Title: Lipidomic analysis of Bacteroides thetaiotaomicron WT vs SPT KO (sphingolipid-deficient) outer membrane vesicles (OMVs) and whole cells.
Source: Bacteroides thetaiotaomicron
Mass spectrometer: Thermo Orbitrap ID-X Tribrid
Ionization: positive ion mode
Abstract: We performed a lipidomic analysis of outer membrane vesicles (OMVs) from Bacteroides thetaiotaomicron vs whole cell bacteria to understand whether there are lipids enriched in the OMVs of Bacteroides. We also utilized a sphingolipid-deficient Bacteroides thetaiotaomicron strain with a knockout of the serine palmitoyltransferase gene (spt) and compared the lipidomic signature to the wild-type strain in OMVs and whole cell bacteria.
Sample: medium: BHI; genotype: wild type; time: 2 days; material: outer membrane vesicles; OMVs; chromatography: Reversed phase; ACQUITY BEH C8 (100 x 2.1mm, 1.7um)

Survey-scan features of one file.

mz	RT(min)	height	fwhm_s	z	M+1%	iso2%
334.310	4.01	3.3e5	2	1	24	-
801.371	4.01	2.3e5	2	2	88	-
542.207	4.01	1.8e5	2	1	25	-
547.162	4.01	1.4e5	2	1	23	-
271.190	4.01	1.3e5	5	1	20	-
223.096	4.01	7.9e4	2	-	-	-
253.180	4.01	7.7e4	6	-	-	-
339.251	4.01	6.6e4	2	-	-	-
441.282	4.01	3.7e5	5	-	-	-
579.293	4.01	1.1e5	2	1	35	-
205.086	4.02	1.4e5	3	1	13	-
431.421	4.02	9.2e4	2	1	25	-
238.253	4.02	8.0e4	3	-	-	-
686.331	4.02	5.6e4	2	2	66	-
397.201	4.03	2.5e5	3	1	28	65
356.259	4.03	1.1e5	2	1	20	-
334.277	4.03	9.1e4	2	-	-	-
294.240	4.03	8.6e4	2	-	-	-
435.157	4.03	5.4e4	2	-	-	-
423.332	4.03	5.3e4	3	-	-	-
440.358	4.03	3.7e5	3	1	21	-
327.214	4.03	1.6e5	3	1	15	-
277.237	4.03	7.2e4	2	-	-	-
308.256	4.03	6.8e4	3	-	-	-
268.263	4.03	6.0e4	4	-	-	-
765.360	4.03	5.5e4	2	2	102	-
272.258	4.03	5.1e4	2	-	-	-
366.285	4.04	3.0e5	3	1	20	-
315.196	4.04	2.9e5	2	1	24	-
371.222	4.04	2.4e5	2	1	24	-
305.232	4.04	2.0e5	3	1	17	-
507.297	4.04	1.5e5	2	1	30	-
321.263	4.04	1.5e5	3	1	16	-
349.258	4.04	1.3e5	3	1	24	-
244.227	4.04	1.0e5	2	-	-	-
322.259	4.04	9.1e4	3	-	-	-
529.278	4.04	9.1e4	2	-	-	-
338.290	4.04	7.4e4	3	-	-	-
266.210	4.04	6.9e4	4	-	-	-
457.291	4.04	6.9e4	2	-	-	-
464.358	4.04	6.6e4	4	-	-	-
393.204	4.04	5.3e4	2	-	-	-
251.201	4.05	1.7e5	2	-	-	-
269.247	4.05	1.1e5	3	1	22	-
470.369	4.05	6.4e4	2	-	-	-
486.212	4.05	6.2e4	2	-	-	-
410.311	4.05	5.3e4	4	-	-	-
382.316	4.05	5.0e4	3	-	-	-
844.389	4.05	1.6e5	2	2	81	-
423.235	4.05	1.4e5	2	-	-	-
418.280	4.05	9.1e4	2	-	-	-
514.395	4.05	6.8e4	2	-	-	-
426.343	4.05	6.7e4	2	-	-	-
343.173	4.05	6.6e4	9	-	-	-
309.242	4.05	6.6e4	4	-	-	-
301.216	4.06	1.2e5	2	-	-	-
332.331	4.06	7.8e4	2	1	30	-
424.304	4.06	6.6e4	4	1	29	-
558.421	4.06	5.8e4	3	-	-	-
408.309	4.06	5.3e4	4	-	-	-
343.131	4.07	2.9e5	2	1	16	-
401.167	4.07	2.3e5	2	1	17	-
298.347	4.07	2.3e5	2	1	22	-
405.102	4.07	1.5e5	2	-	-	-
473.089	4.07	1.3e5	2	-	-	-
321.149	4.07	1.1e5	2	-	-	-
549.076	4.07	1.1e5	2	-	-	-
419.118	4.07	1.0e5	2	-	-	-
487.105	4.07	1.0e5	2	-	-	-
607.302	4.07	9.4e4	2	2	95	-
437.128	4.07	8.7e4	2	-	-	-
429.162	4.07	8.4e4	2	-	-	-
499.099	4.07	8.1e4	2	-	-	-
369.141	4.07	7.2e4	2	-	-	-
387.152	4.07	6.9e4	2	-	-	-
282.279	4.07	6.7e4	2	-	-	-
577.048	4.07	6.3e4	2	-	-	-
374.327	4.07	6.1e4	2	-	-	-
535.060	4.07	5.4e4	3	-	-	-
513.114	4.07	5.1e4	2	-	-	-
555.092	4.07	5.1e4	2	-	-	-
340.282	4.07	3.6e5	2	1	20	-
732.547	4.07	2.2e5	4	1	44	11
315.157	4.07	1.5e5	4	1	19	-
293.175	4.07	9.6e4	4	-	-	-
310.201	4.07	8.9e4	2	-	-	-
241.264	4.07	6.7e4	2	-	-	-
368.280	4.07	5.3e4	2	-	-	-
320.256	4.08	1.9e5	3	1	17	-
317.157	4.08	1.9e5	3	1	13	-
228.196	4.08	1.7e5	3	1	15	-
372.347	4.08	1.2e5	3	1	26	-
280.263	4.08	1.1e5	2	1	16	-
293.209	4.08	7.9e4	2	-	-	-
271.227	4.08	6.3e4	2	-	-	-
253.216	4.08	5.9e4	4	-	-	-
285.242	4.09	2.3e5	2	1	18	-
358.272	4.09	1.1e5	2	1	22	-
336.290	4.09	8.4e4	2	-	-	-
441.298	4.09	6.7e4	13	-	-	-
